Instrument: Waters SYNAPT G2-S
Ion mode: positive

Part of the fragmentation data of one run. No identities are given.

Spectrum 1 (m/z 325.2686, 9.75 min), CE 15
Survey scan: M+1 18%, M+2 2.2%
Top [over 50%] | 171.0360, 248.2402, 256.1892, 268.9030, 319.8410, 325.2734
High [20 to 50%] | 112.1071, 138.9761, 147.9913, 158.1268, 163.9187, 177.1318, 188.1418, 189.1019, 195.2052, 202.7705, 206.9605, 224.2082, 224.8006, 225.9927, 226.0678, 235.7516, 242.1319, 250.0361, 258.7432, 263.8511, 263.9588, 276.2495, 278.9365, 285.7542, 298.2292, 299.2044, 308.2686, 308.7167, 309.8193, 323.3755

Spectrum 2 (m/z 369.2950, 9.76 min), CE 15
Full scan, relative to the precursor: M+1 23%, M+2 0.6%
Top [over 50%] | 369.2921
High [20 to 50%] | 115.0512, 193.0550, 240.8974, 247.2939, 265.1195, 313.1300, 313.3394, 327.7851, 328.1295, 356.1055, 356.8270, 367.4452

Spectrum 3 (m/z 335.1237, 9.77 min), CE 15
Top [over 50%] | 151.9196, 163.0734, 188.1387, 197.0640, 201.0114, 238.1171, 292.1718, 298.3205

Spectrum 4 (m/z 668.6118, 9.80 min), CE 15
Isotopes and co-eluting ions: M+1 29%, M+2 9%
Top [over 50%] | 283.2638, 311.2939, 668.6046
High [20 to 50%] | 312.2975, 511.9089, 601.3297
Mid [5 to 20%] | 147.0490, 238.8766, 266.1462, 283.2532, 284.2706, 309.2792, 311.2844, 311.3770, 362.8246, 397.8100, 426.2976, 520.5187

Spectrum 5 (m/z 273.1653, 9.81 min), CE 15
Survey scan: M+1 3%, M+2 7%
Top [over 50%] | 273.1650
High [20 to 50%] | 149.0223, 163.0298
Mid [5 to 20%] | 124.0831, 127.0562, 147.0993, 157.0915, 158.0966, 185.0856, 189.0712, 197.0862, 234.0806

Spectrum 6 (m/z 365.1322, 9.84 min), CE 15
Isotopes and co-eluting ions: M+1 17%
Top [over 50%] | 109.1000, 298.3242, 314.9099, 322.1621, 365.1351
High [20 to 50%] | 181.0816, 184.0067, 266.1468, 292.0749, 320.2039, 331.1773, 345.3225

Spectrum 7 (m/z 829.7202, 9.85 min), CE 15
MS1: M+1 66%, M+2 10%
Top [over 50%] | 829.7229
Mid [5 to 20%] | 392.8085, 552.4896, 573.4799
Low [up to 5%] | 226.9511, 228.1730, 242.2321, 279.1120, 377.1503, 411.9567, 433.4645, 458.4366, 460.1880, 474.3578, 495.3307, 509.8788, 513.0085, 523.4656, 533.4170, 538.8489, 552.5000, 559.8085, 567.5376, 573.4904, 574.4749, 588.5038, 607.1017, 659.1108, 734.1849, 751.9486, 757.1362, 763.5502, 773.8714, 784.6512, 792.7333, 815.3715

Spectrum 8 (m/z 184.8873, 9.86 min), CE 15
Top [over 50%] | 116.0475, 128.0609, 161.1335, 169.0724, 171.1068, 172.0889, 172.1071
High [20 to 50%] | 130.1568, 157.0747

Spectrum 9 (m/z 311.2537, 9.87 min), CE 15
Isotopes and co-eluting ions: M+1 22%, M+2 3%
Top [over 50%] | 121.0280, 186.1271, 268.1580, 311.2534
High [20 to 50%] | 107.9666, 156.0772, 184.8875, 223.1214, 244.1507, 253.1419, 274.1337, 285.8337

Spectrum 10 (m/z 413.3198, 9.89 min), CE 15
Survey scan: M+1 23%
Top [over 50%] | 413.3205
Low [up to 5%] | 105.0057, 138.1558, 144.0803, 144.9442, 149.0552, 155.9696, 155.9823, 157.1939, 164.1108, 173.8076, 180.2309, 192.2273, 208.2551, 223.1498, 236.1012, 243.1642, 249.0122, 249.1695, 252.9191, 255.0479, 260.7572, 276.1040, 277.2091, 280.8587, 296.1172, 296.3185, 299.9948, 345.1221, 351.4032, 357.0776, 367.2235, 396.0753, 398.1979, 399.3585, 400.1935

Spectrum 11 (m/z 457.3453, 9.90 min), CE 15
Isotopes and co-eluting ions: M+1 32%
Top [over 50%] | 457.3463
Low [up to 5%] | 100.9099, 173.1588, 184.8871, 215.0964, 215.9898, 252.8780, 261.1679, 264.9229, 271.0761, 279.2305, 295.2074, 326.9075, 347.0479, 357.8049, 369.4298, 398.2998, 412.2769, 420.0740, 426.6611, 438.1306, 439.3107, 441.4400, 445.0857

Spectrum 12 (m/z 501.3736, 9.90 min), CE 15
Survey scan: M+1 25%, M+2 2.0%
Top [over 50%] | 210.8886, 431.3347, 501.3742
High [20 to 50%] | 251.1122, 277.3248, 315.9873, 337.8847, 344.7082, 352.8221, 451.1605, 458.4767, 458.7963, 460.1923
Mid [5 to 20%] | 184.8884

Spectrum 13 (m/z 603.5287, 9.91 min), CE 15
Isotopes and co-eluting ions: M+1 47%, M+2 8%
Top [over 50%] | 536.9781, 603.5209, 603.5347
High [20 to 50%] | 326.8461, 387.1947, 428.2285, 593.7220

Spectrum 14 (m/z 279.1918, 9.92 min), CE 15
Top [over 50%] | 201.0459
High [20 to 50%] | 134.0912, 134.0985, 141.0666, 149.1207, 168.0840
Mid [5 to 20%] | 108.0802, 171.0318, 208.1085, 238.1390

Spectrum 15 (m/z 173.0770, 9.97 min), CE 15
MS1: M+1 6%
Top [over 50%] | 144.0789
High [20 to 50%] | 109.0642, 116.1017, 118.0644, 122.0852, 135.0899

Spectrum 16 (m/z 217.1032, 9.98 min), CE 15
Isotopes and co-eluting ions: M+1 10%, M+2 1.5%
Top [over 50%] | 118.0406, 133.0728, 136.0233
High [20 to 50%] | 115.0524, 149.0807, 155.1536, 163.1318, 186.8902, 188.0893, 188.1013, 190.1317

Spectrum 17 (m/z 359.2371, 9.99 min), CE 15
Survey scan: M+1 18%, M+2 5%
Top [over 50%] | 359.2318, 359.2394
Mid [5 to 20%] | 115.0528, 153.8985, 185.0577, 215.1136, 313.1923
Low [up to 5%] | 214.1143, 269.2990, 337.8766

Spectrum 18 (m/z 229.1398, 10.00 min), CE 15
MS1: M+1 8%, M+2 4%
Top [over 50%] | 122.0924, 140.0341, 146.0827, 172.0524, 174.0648, 199.0918, 214.1244, 214.1439
High [20 to 50%] | 128.0634, 130.0672, 146.0704, 159.1041, 174.1029, 178.1504, 187.0951, 190.0944, 213.1116

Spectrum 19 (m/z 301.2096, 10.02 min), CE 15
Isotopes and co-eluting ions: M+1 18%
Top [over 50%] | 102.0353, 129.1004, 189.1698, 279.1946, 296.2260
High [20 to 50%] | 111.1379, 119.0647, 134.1005, 161.0646, 171.8206, 182.8169, 195.8121, 208.9962, 212.1398, 223.9228, 226.0029, 229.0670, 238.1169, 243.1969, 244.2038, 246.0593, 248.1253, 257.0798, 260.2399, 263.9520, 267.3182, 276.0945, 276.1581, 283.6964, 287.7769

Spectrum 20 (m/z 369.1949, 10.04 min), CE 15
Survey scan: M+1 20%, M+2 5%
Top [over 50%] | 131.0837, 136.0480, 138.0892, 146.1049, 199.8696, 286.1885, 311.2962, 312.2600, 325.6836, 328.2246

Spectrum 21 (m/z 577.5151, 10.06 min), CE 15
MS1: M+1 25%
Top [over 50%] | 137.0572, 221.0822, 339.2839, 406.3027, 411.2427, 437.2002, 577.5118
High [20 to 50%] | 135.1192, 137.1285, 239.9994, 321.1224, 398.3311, 404.1779, 549.2578, 577.5223

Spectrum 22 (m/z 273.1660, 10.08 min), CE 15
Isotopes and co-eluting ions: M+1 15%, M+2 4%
Top [over 50%] | 273.1650
High [20 to 50%] | 107.0712, 246.1239
Mid [5 to 20%] | 101.8877, 122.0649, 122.0972, 123.0519, 139.8345, 147.8654, 149.8080, 155.0810, 158.0938, 163.8569, 166.1203, 200.9396, 202.0798, 204.9045, 207.8217, 213.9709, 216.1327, 217.8245, 218.9543, 222.1396, 224.2405, 230.0521, 230.1648, 230.8955, 244.7231, 252.0434, 253.2309, 266.1107, 267.1389, 269.8255

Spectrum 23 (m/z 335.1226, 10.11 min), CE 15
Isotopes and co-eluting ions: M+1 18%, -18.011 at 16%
Top [over 50%] | 107.0363, 145.8587, 172.9831, 180.1371, 307.1899
High [20 to 50%] | 199.1103, 232.1814

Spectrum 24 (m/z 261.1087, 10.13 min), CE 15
Top [over 50%] | 138.1138, 162.0898, 188.1186, 202.1596, 206.0668
High [20 to 50%] | 131.0592, 159.1155, 163.0972, 174.1283, 201.1127, 218.1472, 220.1174

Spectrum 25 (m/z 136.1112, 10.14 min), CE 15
Top [over 50%] | 124.0772
High [20 to 50%] | 111.0536, 111.1443, 136.1109

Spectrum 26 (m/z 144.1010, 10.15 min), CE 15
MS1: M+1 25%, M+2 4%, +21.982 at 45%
Top [over 50%] | 125.8477, 129.1565, 144.1030
High [20 to 50%] | 116.1369, 123.9639, 142.0643

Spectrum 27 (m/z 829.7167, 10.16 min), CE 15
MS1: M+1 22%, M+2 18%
Top [over 50%] | 829.7204
Mid [5 to 20%] | 371.2344, 375.3217, 379.2059, 515.4331, 551.4998, 552.5047, 664.7863, 665.1484, 686.5546, 724.0103, 812.6406
Low [up to 5%] | 138.9736, 295.7806, 316.9212, 374.9024, 379.4358, 388.4285, 457.1958, 481.5518, 485.1413, 485.2278, 494.1615, 512.0377, 552.4686, 562.5179, 586.4222, 594.1518, 679.7337, 687.6215, 719.4426, 725.9704, 760.9022, 810.3661, 814.7332, 817.7946

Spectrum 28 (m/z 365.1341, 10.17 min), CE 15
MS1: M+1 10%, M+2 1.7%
Top [over 50%] | 149.0227
High [20 to 50%] | 286.9501, 302.1362, 323.1248, 353.0720

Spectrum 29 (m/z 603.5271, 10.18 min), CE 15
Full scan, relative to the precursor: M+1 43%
Top [over 50%] | 603.5258
High [20 to 50%] | 109.1013
Mid [5 to 20%] | 107.0874, 133.9822, 135.1148, 269.2453, 283.2659, 389.2457, 464.3657, 484.3709, 497.7924, 510.5104, 525.0828, 527.2051, 579.8463, 585.4760

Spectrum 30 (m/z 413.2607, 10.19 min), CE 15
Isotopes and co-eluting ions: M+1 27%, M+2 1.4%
Top [over 50%] | 229.1384, 232.2926, 300.8792, 360.2129, 370.1612
High [20 to 50%] | 225.1459, 391.4560

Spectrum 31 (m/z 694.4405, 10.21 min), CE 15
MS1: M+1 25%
Top [over 50%] | 694.4417
Mid [5 to 20%] | 183.9891, 208.7982, 299.9753, 311.2931, 311.3023, 312.9022, 342.8287, 392.7566, 421.4749, 422.0340, 440.8447, 466.5120, 487.3511, 510.8415, 530.5751, 587.9688, 596.0695, 628.6776, 641.8372, 647.9645, 674.2429, 682.8881, 687.8600, 691.5292
Low [up to 5%] | 138.8321, 142.8588, 165.9383, 299.3282, 334.0080, 397.2223, 552.1451, 552.1566, 600.7143, 619.4396, 635.2665

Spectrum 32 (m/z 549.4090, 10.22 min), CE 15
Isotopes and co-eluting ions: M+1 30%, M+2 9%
Top [over 50%] | 405.1191, 549.4094
High [20 to 50%] | 141.1468, 192.1773, 195.1381, 356.2870, 365.7550, 377.2675, 414.6938, 419.6981, 427.9527, 435.0302, 472.6885, 486.0173, 530.8571, 531.1761, 531.8998, 540.6379, 540.8450, 547.2791

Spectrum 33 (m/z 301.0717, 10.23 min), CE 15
Top [over 50%] | 136.0875, 152.0636, 200.0972, 201.1106, 204.1033, 243.0801, 247.0728
High [20 to 50%] | 204.1740, 215.0417

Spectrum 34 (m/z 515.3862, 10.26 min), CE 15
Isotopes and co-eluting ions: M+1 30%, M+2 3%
Top [over 50%] | 337.2352, 515.3817
High [20 to 50%] | 109.1007, 167.8582, 177.0853, 186.9086, 315.1892, 342.1145, 371.8829, 392.0785, 449.2176, 452.9212

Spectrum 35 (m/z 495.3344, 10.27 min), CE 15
Top [over 50%] | 495.3349
High [20 to 50%] | 287.0478, 398.4291, 417.4146, 430.3852, 444.4051, 492.7263
Mid [5 to 20%] | 383.7362, 436.2863, 443.1882

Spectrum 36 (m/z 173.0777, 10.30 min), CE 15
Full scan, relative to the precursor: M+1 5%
Top [over 50%] | 121.0280, 145.0793
High [20 to 50%] | 106.0631, 118.0631, 121.0731, 132.0764, 134.0694, 135.0912, 145.0906, 146.0911, 159.1034, 170.9672

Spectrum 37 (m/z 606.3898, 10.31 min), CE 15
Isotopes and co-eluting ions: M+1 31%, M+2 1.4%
Top [over 50%] | 606.3887
High [20 to 50%] | 382.0936
Mid [5 to 20%] | 140.0707, 221.0831, 287.8947, 326.3544, 344.6655, 361.6736, 417.7334, 421.3058, 438.1729, 447.8851, 507.0343, 545.0612, 570.7738

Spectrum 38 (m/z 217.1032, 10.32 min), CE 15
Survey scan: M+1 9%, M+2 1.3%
Top [over 50%] | 123.0919, 146.0700, 189.1129
High [20 to 50%] | 130.0647, 136.1462, 146.0963, 158.0976, 174.1265, 188.1035, 206.0525, 217.0993, 217.1062

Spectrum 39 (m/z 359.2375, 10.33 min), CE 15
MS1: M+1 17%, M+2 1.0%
Top [over 50%] | 359.2371
Mid [5 to 20%] | 144.0818, 321.1440
Low [up to 5%] | 136.0748, 223.1059, 224.8803, 317.1956, 324.3571, 344.4194

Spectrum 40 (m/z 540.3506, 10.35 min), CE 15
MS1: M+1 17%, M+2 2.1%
Top [over 50%] | 540.3486
Mid [5 to 20%] | 110.0779, 116.0422, 123.0423, 139.9008, 158.0279, 192.8512, 211.1644, 256.8173, 270.1120, 283.9375, 288.1234, 297.1204, 300.7069, 304.6965, 308.7408, 315.8363, 322.3553, 325.9675, 326.0354, 355.3018, 359.1353, 359.9515, 365.8179, 389.3271, 409.0960, 420.4758, 425.9278, 453.1525, 454.8307, 458.7870, 477.1892, 494.4032, 496.5097, 497.7912, 499.3822
